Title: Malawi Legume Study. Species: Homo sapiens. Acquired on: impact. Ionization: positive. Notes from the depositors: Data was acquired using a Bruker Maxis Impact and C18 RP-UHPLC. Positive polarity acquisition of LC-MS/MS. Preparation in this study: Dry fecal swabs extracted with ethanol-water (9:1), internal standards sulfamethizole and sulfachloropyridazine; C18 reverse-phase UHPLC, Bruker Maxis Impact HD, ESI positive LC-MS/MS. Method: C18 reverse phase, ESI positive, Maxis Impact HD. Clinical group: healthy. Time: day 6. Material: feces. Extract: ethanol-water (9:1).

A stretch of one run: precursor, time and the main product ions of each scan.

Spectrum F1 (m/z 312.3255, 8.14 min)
- 86.059=0.075
- 128.929=0.089
- 175.032=0.056
- 183.070=0.059
- 184.887=0.097
- 197.228=0.056
- 204.885=0.050
- 242.845=0.059
- 310.224=0.050
- 310.260=0.056
- 312.323=1.000

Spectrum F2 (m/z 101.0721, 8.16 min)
- 93.057=0.052
- 98.004=0.075
- 101.073=1.000

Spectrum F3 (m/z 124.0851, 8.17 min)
- 83.063=0.018
- 84.064=0.033
- 116.968=0.028
- 124.086=1.000

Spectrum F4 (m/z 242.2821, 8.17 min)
- 85.102=0.155
- 151.146=0.082
- 153.027=0.067
- 155.977=0.067
- 190.871=0.073
- 202.058=0.064
- 209.110=0.091
- 242.283=1.000

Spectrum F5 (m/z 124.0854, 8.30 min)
- 83.060=0.012
- 86.964=0.015
- 107.058=0.010
- 112.945=0.008
- 116.969=0.009
- 124.086=1.000

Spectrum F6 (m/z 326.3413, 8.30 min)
- 90.976=0.077
- 110.056=0.077
- 137.133=0.074
- 158.959=0.065
- 178.878=0.131
- 184.892=0.151
- 230.862=0.074
- 233.901=0.057
- 243.879=0.060
- 260.028=0.091
- 263.874=0.102
- 267.090=0.060
- 279.909=0.065
- 280.164=0.068
- 283.242=0.074
- 284.297=0.188
- 302.909=0.082
- 326.337=1.000

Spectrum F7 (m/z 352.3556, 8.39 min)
- 80.953=0.145
- 86.098=0.071
- 90.966=0.068
- 124.999=0.062
- 147.004=0.074
- 152.142=0.074
- 184.073=1.000
- 241.156=0.077
- 263.705=0.068
- 264.267=0.415
- 264.925=0.068
- 284.809=0.105
- 293.164=0.071
- 321.330=0.065
- 323.157=0.062
- 324.334=0.077
- 343.231=0.077
- 352.354=0.837

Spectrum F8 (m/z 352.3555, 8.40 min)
- 100.076=0.065
- 109.102=0.041
- 140.049=0.040
- 151.095=0.042
- 165.142=0.030
- 184.072=0.281
- 264.245=0.068
- 264.266=0.123
- 265.261=0.054
- 296.149=0.031
- 302.828=0.031
- 308.899=0.037
- 333.303=0.035
- 343.271=0.034
- 344.282=0.037
- 350.287=0.059
- 350.357=0.037
- 352.355=1.000

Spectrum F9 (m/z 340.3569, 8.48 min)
- 80.951=0.044
- 86.055=0.022
- 165.921=0.026
- 184.071=0.068
- 198.075=0.017
- 215.871=0.015
- 226.215=0.026
- 256.237=0.016
- 282.275=0.020
- 282.815=0.019
- 295.146=0.018
- 295.306=0.022
- 336.190=0.017
- 338.106=0.019
- 338.344=0.081
- 338.703=0.020
- 340.355=1.000

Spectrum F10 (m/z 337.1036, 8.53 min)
- 128.079=0.076
- 142.121=0.116
- 279.112=0.061
- 292.170=0.061
- 292.202=0.080
- 321.119=0.067
- 335.178=0.058
- 335.251=0.073
- 337.101=1.000

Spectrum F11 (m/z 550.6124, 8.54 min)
- 101.071=0.463
- 142.935=0.500
- 184.884=0.833
- 190.897=0.481
- 259.172=0.926
- 310.892=0.556
- 312.229=0.648
- 344.118=0.556
- 347.748=0.556
- 423.086=0.574
- 444.724=0.556
- 480.237=0.630
- 485.173=0.481
- 526.037=0.667
- 543.960=0.500
- 547.387=0.574
- 548.380=1.000
- 548.485=0.611

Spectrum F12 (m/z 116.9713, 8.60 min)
- 74.939=1.000
- 92.947=0.548
- 116.972=0.226

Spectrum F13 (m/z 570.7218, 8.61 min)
- 81.035=0.057
- 123.116=0.079
- 133.080=0.057
- 157.126=0.088
- 160.983=0.083
- 175.131=0.050
- 184.888=0.050
- 233.899=0.050
- 250.985=0.061
- 282.287=0.088
- 284.820=0.083
- 338.971=0.055
- 344.771=0.083
- 428.721=0.059
- 500.325=0.057
- 568.567=0.206
- 568.868=0.055
- 570.722=1.000

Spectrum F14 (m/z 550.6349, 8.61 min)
- 99.082=0.039
- 146.115=0.035
- 175.127=0.066
- 186.138=0.035
- 215.160=0.035
- 284.813=0.036
- 298.319=0.048
- 298.346=0.043
- 298.876=0.032
- 352.795=0.046
- 377.391=0.043
- 380.182=0.048
- 382.774=0.037
- 384.742=0.076
- 446.711=0.041
- 530.392=0.040
- 535.649=0.054
- 550.634=1.000

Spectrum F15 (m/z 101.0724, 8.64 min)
- 100.114=0.192
- 101.072=1.000
- 101.156=0.120
- 101.507=0.067

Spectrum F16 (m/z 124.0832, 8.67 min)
- 82.066=0.015
- 83.062=0.021
- 115.944=0.006
- 115.966=0.011
- 116.975=0.013
- 124.086=1.000

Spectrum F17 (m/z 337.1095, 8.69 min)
- 80.943=0.500
- 140.980=0.568
- 156.955=0.636
- 164.147=0.954
- 167.141=1.000
- 169.028=0.704
- 184.885=0.409
- 190.899=0.432
- 270.059=0.364
- 308.848=0.386
- 321.164=0.568
- 327.912=0.477

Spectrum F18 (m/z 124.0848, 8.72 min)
- 83.064=0.013
- 84.042=0.013
- 115.966=0.012
- 116.968=0.010
- 124.087=1.000

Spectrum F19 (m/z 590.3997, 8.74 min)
- 90.975=0.216
- 117.091=0.131
- 184.891=0.185
- 215.142=0.093
- 226.948=0.126
- 264.267=0.134
- 282.281=0.072
- 284.819=0.121
- 352.806=0.121
- 396.926=0.082
- 421.807=0.075
- 424.742=0.093
- 576.564=0.131
- 587.544=0.990
- 587.627=0.069
- 588.470=0.075
- 588.550=0.579
- 590.401=1.000

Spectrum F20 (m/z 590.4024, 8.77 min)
- 175.131=0.087
- 184.884=0.098
- 215.141=0.056
- 236.237=0.056
- 252.877=0.064
- 264.267=0.050
- 284.809=0.051
- 302.811=0.056
- 352.799=0.157
- 354.800=0.058
- 385.753=0.058
- 424.724=0.066
- 456.836=0.066
- 467.442=0.056
- 576.558=0.082
- 587.545=0.789
- 588.547=0.356
- 590.402=1.000

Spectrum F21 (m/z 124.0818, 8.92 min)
- 80.053=0.816
- 83.062=0.796
- 84.064=0.429
- 107.058=0.531
- 117.839=1.000

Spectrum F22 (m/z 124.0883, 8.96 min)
- 83.061=0.022
- 106.862=0.022
- 107.062=0.018
- 115.962=0.018
- 116.972=0.018
- 124.087=1.000

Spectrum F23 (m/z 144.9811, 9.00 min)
- 121.967=1.000
- 131.959=0.106
- 144.981=0.214

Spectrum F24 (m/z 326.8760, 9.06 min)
- 90.978=1.000
- 91.043=0.044
- 119.085=0.057
- 157.094=0.063
- 158.961=0.379
- 160.964=0.050
- 184.888=0.047
- 192.893=0.091
- 206.927=0.078
- 233.896=0.047
- 239.868=0.055
- 246.896=0.063
- 261.888=0.219
- 263.884=0.060
- 279.899=0.081
- 282.899=0.089
- 286.964=0.050
- 325.279=0.099

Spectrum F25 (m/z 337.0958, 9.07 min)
- 83.081=0.700
- 135.004=0.533
- 149.131=0.933
- 172.123=0.666
- 180.920=0.866
- 184.872=0.767
- 193.170=0.833
- 266.982=0.700
- 291.015=0.666
- 295.148=0.633
- 298.976=1.000
- 300.799=0.566
- 321.308=0.767

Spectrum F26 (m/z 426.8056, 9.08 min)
- 90.977=1.000
- 121.084=0.094
- 144.064=0.091
- 159.082=0.140
- 163.091=0.101
- 165.088=0.276
- 166.089=0.147
- 173.093=0.101
- 177.090=0.091
- 184.888=0.112
- 190.902=0.350
- 191.897=0.192
- 242.846=0.206
- 252.874=0.140
- 258.887=0.266
- 281.097=0.108
- 284.813=0.164
- 378.795=0.154

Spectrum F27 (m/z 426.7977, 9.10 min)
- 90.977=1.000
- 108.966=0.070
- 129.072=0.091
- 165.088=0.317
- 177.079=0.081
- 190.100=0.081
- 190.899=0.137
- 226.953=0.212
- 258.875=0.081
- 259.883=0.094
- 284.808=0.105
- 310.829=0.129
- 312.828=0.089
- 331.268=0.073
- 344.902=0.089
- 386.989=0.089
- 424.454=0.078
- 424.987=0.091

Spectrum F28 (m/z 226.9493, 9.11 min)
- 90.943=0.045
- 90.978=1.000
- 108.987=0.041
- 116.971=0.068
- 117.983=0.048
- 139.991=0.036
- 143.957=0.065
- 145.953=0.038
- 158.962=0.655
- 161.967=0.144
- 170.099=0.030
- 179.979=0.058
- 184.983=0.044
- 200.909=0.036

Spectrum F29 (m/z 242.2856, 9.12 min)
- 85.103=1.000
- 90.979=0.252
- 107.963=0.172
- 184.869=0.283
- 209.150=0.303

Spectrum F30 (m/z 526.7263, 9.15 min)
- 158.951=0.074
- 188.904=0.089
- 190.900=1.000
- 191.907=0.261
- 208.913=0.268
- 222.979=0.086
- 226.950=0.154
- 252.872=0.120
- 290.072=0.092
- 298.971=0.086
- 353.779=0.074
- 357.144=0.126
- 385.272=0.083
- 388.660=0.086
- 414.765=0.077
- 432.770=0.086
- 511.074=0.077
- 523.597=0.219

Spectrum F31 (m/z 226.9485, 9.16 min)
- 83.090=0.084
- 90.959=0.147
- 90.978=1.000
- 116.951=0.047
- 117.980=0.126
- 140.998=0.063
- 143.960=0.058
- 146.073=0.071
- 158.934=0.113
- 158.963=0.297
- 160.087=0.074
- 161.970=0.095
- 179.978=0.079
- 181.152=0.053
- 182.954=0.058
- 186.980=0.055
- 201.970=0.079

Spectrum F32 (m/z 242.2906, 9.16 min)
- 85.103=1.000
- 182.886=0.322
- 211.077=0.305

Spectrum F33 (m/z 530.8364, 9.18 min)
- 80.949=0.187
- 147.056=0.092
- 158.960=0.531
- 184.884=0.112
- 190.901=0.384
- 191.029=0.082
- 200.951=0.082
- 208.916=0.088
- 226.906=0.102
- 226.948=1.000
- 283.255=0.078
- 326.813=0.082
- 347.777=0.071
- 362.997=0.078
- 363.792=0.088
- 382.798=0.078
- 434.974=0.071
- 446.712=0.116

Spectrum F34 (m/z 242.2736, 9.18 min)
- 85.100=0.628
- 124.087=0.442
- 170.023=0.372
- 184.886=1.000

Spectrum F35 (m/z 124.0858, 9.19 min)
- 83.050=0.011
- 124.087=1.000

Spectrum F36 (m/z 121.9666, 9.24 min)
- 82.070=0.129
- 95.061=0.123
- 110.015=0.222
- 121.965=1.000

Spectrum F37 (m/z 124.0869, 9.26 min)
- 104.956=0.009
- 124.087=1.000

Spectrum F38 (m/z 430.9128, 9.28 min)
- 90.973=0.143
- 96.924=0.061
- 158.962=0.354
- 165.092=0.063
- 226.900=0.071
- 226.951=1.000
- 227.947=0.056
- 252.879=0.108
- 261.073=0.061
- 263.111=0.082
- 284.973=0.058
- 371.114=0.085
- 403.418=0.063
- 419.085=0.066
- 428.326=0.074
- 429.277=0.056
- 429.319=0.275
- 429.380=0.119

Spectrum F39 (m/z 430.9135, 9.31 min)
- 90.975=0.074
- 107.992=0.067
- 135.007=0.057
- 158.962=0.384
- 226.907=0.062
- 226.949=1.000
- 261.128=0.057
- 295.049=0.082
- 295.087=0.079
- 362.945=0.089
- 363.081=0.064
- 375.296=0.067
- 385.866=0.054
- 428.229=0.062
- 428.305=0.092
- 429.285=0.087
- 429.320=0.215
- 429.376=0.072

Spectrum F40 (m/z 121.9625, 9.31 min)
- 81.043=1.000

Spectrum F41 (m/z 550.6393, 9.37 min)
- 80.950=1.000
- 90.980=0.265
- 200.950=0.152
- 215.074=0.159
- 216.912=0.159
- 264.265=0.344
- 282.277=0.205
- 282.889=0.146
- 298.343=0.338
- 299.344=0.152
- 299.375=0.232
- 316.930=0.152
- 380.085=0.146
- 420.880=0.192
- 489.706=0.152
- 506.498=0.159
- 532.536=0.179
- 536.493=0.331

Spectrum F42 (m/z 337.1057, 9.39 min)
- 125.091=0.051
- 158.955=0.038
- 195.070=0.064
- 252.910=0.077
- 266.939=0.038
- 267.831=0.038
- 309.140=0.034
- 335.186=0.117
- 335.213=0.064
- 337.103=1.000

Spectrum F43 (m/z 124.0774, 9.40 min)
- 83.047=0.372
- 107.060=1.000

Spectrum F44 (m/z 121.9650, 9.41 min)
- 96.081=0.090
- 121.965=1.000

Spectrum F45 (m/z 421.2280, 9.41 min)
- 82.946=0.125
- 85.102=0.088
- 90.981=0.236
- 121.106=0.088
- 158.960=0.151
- 184.885=0.219
- 184.984=0.091
- 209.077=0.108
- 216.917=0.212
- 221.054=0.151
- 226.948=0.239
- 255.175=0.088
- 281.063=0.081
- 281.891=0.081
- 284.809=0.138
- 321.163=0.111
- 419.354=0.084
- 421.231=1.000

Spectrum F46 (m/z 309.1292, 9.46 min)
- 117.078=0.065
- 159.087=0.055
- 169.032=0.068
- 229.959=0.081
- 242.941=0.065
- 266.279=0.065
- 270.265=0.055
- 273.107=0.094
- 307.106=0.111
- 307.149=0.215
- 309.130=1.000

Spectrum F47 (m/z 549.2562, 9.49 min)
- 151.072=0.348
- 216.922=0.424
- 275.917=0.364
- 298.309=0.242
- 298.339=1.000
- 302.817=0.591
- 331.245=0.379
- 373.214=0.333
- 383.210=0.394
- 442.264=0.439
- 485.248=0.379
- 487.300=0.273
- 507.978=0.273
- 545.864=0.242
- 546.529=0.242
- 547.284=0.318
- 547.362=0.500

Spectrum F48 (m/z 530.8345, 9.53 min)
- 82.947=0.037
- 90.979=0.420
- 105.004=0.051
- 111.977=0.037
- 137.055=0.051
- 141.070=0.038
- 158.965=0.091
- 165.959=0.035
- 226.948=1.000
- 227.947=0.078
- 228.082=0.038
- 230.951=0.040
- 304.854=0.050
- 306.912=0.047
- 344.327=0.037
- 361.114=0.047
- 362.918=0.083
- 468.534=0.037

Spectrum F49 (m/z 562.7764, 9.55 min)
- 90.979=0.320
- 135.001=0.087
- 158.964=0.671
- 165.162=0.081
- 226.949=1.000
- 227.962=0.102
- 258.957=0.081
- 282.263=0.084
- 310.315=0.099
- 326.899=0.078
- 395.119=0.078
- 494.985=0.096
- 515.335=0.087
- 558.902=0.111
- 559.358=0.087
- 559.470=0.081
- 559.530=0.201
- 560.526=0.153

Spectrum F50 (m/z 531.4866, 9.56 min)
- 90.977=0.223
- 158.960=0.181
- 159.966=0.026
- 192.939=0.025
- 211.130=0.027
- 226.949=0.717
- 227.953=0.161
- 270.974=0.024
- 312.959=0.025
- 317.204=0.028
- 362.929=0.035
- 366.002=0.026
- 375.955=0.024
- 394.960=0.037
- 448.706=0.026
- 489.814=0.033
- 529.393=0.043
- 531.483=1.000

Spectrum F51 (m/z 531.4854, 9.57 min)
- 90.978=0.143
- 158.963=0.236
- 184.885=0.032
- 226.950=0.631
- 228.950=0.027
- 267.121=0.019
- 295.009=0.021
- 362.923=0.049
- 450.000=0.022
- 529.401=0.021
- 531.484=1.000

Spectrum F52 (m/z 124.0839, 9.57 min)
- 77.041=0.013
- 83.060=0.020
- 107.953=0.008
- 124.087=1.000

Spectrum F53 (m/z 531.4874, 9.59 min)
- 90.979=0.173
- 158.961=0.245
- 226.948=1.000
- 227.953=0.055
- 264.929=0.031
- 294.939=0.086
- 299.124=0.042
- 308.954=0.036
- 331.184=0.031
- 362.928=0.059
- 531.485=0.820

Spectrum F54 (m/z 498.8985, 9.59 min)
- 90.953=0.107
- 90.978=0.216
- 91.978=0.124
- 129.985=0.068
- 158.962=0.430
- 159.964=0.138
- 161.027=0.066
- 163.000=0.085
- 184.882=0.061
- 226.892=0.083
- 226.949=1.000
- 228.959=0.112
- 343.154=0.080
- 360.995=0.080
- 362.921=0.180
- 454.285=0.068
- 496.570=0.099
- 496.838=0.073

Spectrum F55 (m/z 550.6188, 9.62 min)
- 90.977=0.667
- 126.029=0.217
- 140.066=0.292
- 158.961=0.325
- 200.122=0.200
- 216.921=0.859
- 226.952=0.767
- 232.177=0.225
- 243.947=0.267
- 255.126=0.233
- 298.344=1.000
- 315.021=0.283
- 316.069=0.242
- 326.849=0.217
- 367.111=0.225
- 460.383=0.250
- 520.387=0.250
- 524.919=0.200

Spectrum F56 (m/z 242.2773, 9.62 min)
- 85.095=0.067
- 90.979=0.116
- 106.951=0.047
- 123.078=0.051
- 158.967=0.035
- 172.981=0.028
- 175.093=0.039
- 184.879=0.070
- 184.994=0.040
- 192.874=0.035
- 200.116=0.042
- 201.115=0.044
- 242.281=1.000

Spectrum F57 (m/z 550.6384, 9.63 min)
- 90.978=0.171
- 125.096=0.155
- 145.104=0.155
- 158.958=0.155
- 161.136=0.166
- 167.011=0.155
- 216.923=0.232
- 226.954=0.414
- 243.943=0.171
- 248.982=0.144
- 282.823=0.199
- 298.345=1.000
- 346.989=0.188
- 398.009=0.155
- 437.964=0.155
- 468.930=0.144
- 516.217=0.149
- 548.048=0.210

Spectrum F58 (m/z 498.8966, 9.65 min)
- 80.951=0.094
- 90.979=0.234
- 158.962=0.450
- 162.908=0.061
- 184.892=0.144
- 209.093=0.066
- 216.923=0.087
- 226.946=1.000
- 228.961=0.073
- 265.147=0.066
- 292.973=0.066
- 293.181=0.059
- 294.948=0.068
- 328.941=0.080
- 362.927=0.085
- 443.004=0.059
- 456.948=0.066
- 497.198=0.050

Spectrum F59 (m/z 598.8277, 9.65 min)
- 90.977=0.275
- 158.962=0.251
- 184.886=0.102
- 185.890=0.110
- 223.962=0.089
- 226.951=1.000
- 256.259=0.084
- 282.281=0.162
- 294.931=0.118
- 300.285=0.170
- 318.322=0.073
- 362.920=0.390
- 420.811=0.081
- 430.909=0.196
- 488.803=0.076
- 504.938=0.089
- 596.386=0.105
- 596.615=0.131

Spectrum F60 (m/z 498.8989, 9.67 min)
- 90.978=0.182
- 158.965=0.203
- 191.899=0.049
- 226.867=0.042
- 226.950=1.000
- 233.070=0.046
- 320.866=0.044
- 332.986=0.051
- 340.100=0.040
- 349.002=0.040
- 362.919=0.101
- 364.958=0.049
- 432.227=0.061
- 432.800=0.044
- 454.973=0.042
- 495.595=0.074
- 496.565=0.046
- 496.831=0.070

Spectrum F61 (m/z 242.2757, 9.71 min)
- 85.100=0.839
- 90.979=0.677
- 107.964=0.709
- 143.962=0.967
- 176.034=0.709
- 182.895=0.742
- 198.073=0.936
- 200.117=0.613
- 201.116=1.000

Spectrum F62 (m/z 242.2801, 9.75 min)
- 85.105=0.100
- 90.965=0.031
- 90.982=0.071
- 115.964=0.039
- 144.985=0.077
- 172.977=0.041
- 175.952=0.069
- 184.886=0.057
- 205.037=0.033
- 242.282=1.000

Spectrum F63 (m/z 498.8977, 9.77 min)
- 90.978=0.208
- 92.982=0.054
- 101.072=0.105
- 119.085=0.073
- 158.964=0.563
- 226.952=1.000
- 227.955=0.150
- 252.868=0.075
- 264.988=0.054
- 265.967=0.090
- 294.079=0.079
- 336.786=0.071
- 362.920=0.129
- 410.768=0.064
- 427.754=0.056
- 428.969=0.060
- 495.578=0.062
- 497.018=0.054

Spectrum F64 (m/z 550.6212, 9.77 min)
- 90.976=0.031
- 107.965=0.026
- 143.049=0.041
- 158.964=0.026
- 190.097=0.023
- 216.922=0.053
- 226.953=0.090
- 287.048=0.023
- 298.345=0.097
- 300.354=0.032
- 304.820=0.026
- 329.250=0.029
- 346.238=0.041
- 380.138=0.024
- 413.225=0.032
- 419.087=0.042
- 484.974=0.029
- 550.629=1.000

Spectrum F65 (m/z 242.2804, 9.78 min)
- 85.105=0.113
- 90.980=0.059
- 107.967=0.075
- 167.064=0.054
- 172.980=0.094
- 184.892=0.065
- 203.141=0.075
- 227.134=0.073
- 242.282=1.000

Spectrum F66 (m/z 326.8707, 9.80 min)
- 87.964=0.036
- 90.978=0.944
- 158.963=1.000
- 159.975=0.039
- 161.019=0.037
- 190.895=0.064
- 190.974=0.058
- 191.904=0.039
- 202.987=0.044
- 220.878=0.039
- 233.897=0.083
- 238.868=0.039
- 254.175=0.049
- 256.942=0.037
- 259.863=0.041
- 261.884=0.069
- 325.161=0.058
- 325.273=0.047

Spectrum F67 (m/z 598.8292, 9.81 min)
- 83.049=0.106
- 90.978=0.256
- 132.989=0.103
- 154.995=0.109
- 158.964=0.363
- 189.052=0.100
- 226.950=1.000
- 294.934=0.238
- 296.324=0.106
- 300.288=0.116
- 310.186=0.094
- 362.924=0.812
- 363.925=0.109
- 399.293=0.091
- 430.904=0.241
- 461.959=0.091
- 488.886=0.097
- 596.591=0.328

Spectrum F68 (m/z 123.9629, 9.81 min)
- 83.062=0.327
- 107.058=0.306
- 123.964=1.000

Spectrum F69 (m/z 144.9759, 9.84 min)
- 103.955=0.065
- 121.966=1.000
- 123.964=0.034
- 131.960=0.142

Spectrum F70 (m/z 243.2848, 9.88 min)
- 83.020=0.156
- 90.977=0.325
- 107.967=0.558
- 116.981=0.136
- 158.960=0.136
- 174.014=0.110
- 174.935=0.130
- 175.033=0.169
- 184.889=0.123
- 185.091=0.123
- 189.111=0.149
- 199.086=0.117
- 204.137=0.136
- 230.873=0.130
- 243.287=1.000

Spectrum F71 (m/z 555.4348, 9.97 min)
- 82.948=0.055
- 90.975=0.144
- 158.964=0.055
- 172.941=0.070
- 216.923=0.263
- 218.915=0.095
- 226.950=0.178
- 273.171=0.144
- 274.184=0.074
- 327.239=0.163
- 420.886=0.225
- 421.036=0.059
- 535.492=0.068
- 552.638=0.172
- 553.360=0.091
- 553.461=0.076
- 553.846=0.089
- 555.435=1.000

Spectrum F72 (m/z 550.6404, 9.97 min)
- 90.978=0.184
- 158.961=0.253
- 184.885=0.184
- 196.099=0.133
- 216.924=0.272
- 226.954=0.323
- 242.124=0.241
- 243.935=0.152
- 273.175=0.241
- 298.319=0.450
- 298.343=1.000
- 327.227=0.215
- 350.125=0.152
- 364.686=0.203
- 418.978=0.146
- 456.166=0.158
- 548.539=0.139
- 548.609=0.165

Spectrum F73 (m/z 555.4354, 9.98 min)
- 189.043=0.069
- 216.917=0.111
- 217.076=0.085
- 218.890=0.063
- 218.915=0.126
- 226.955=0.126
- 252.972=0.061
- 273.182=0.223
- 274.175=0.098
- 284.897=0.115
- 301.205=0.065
- 327.230=0.169
- 411.016=0.061
- 552.626=0.171
- 553.357=0.095
- 553.414=0.074
- 553.850=0.065
- 555.433=1.000

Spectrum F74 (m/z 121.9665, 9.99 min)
- 83.063=0.077
- 121.964=1.000
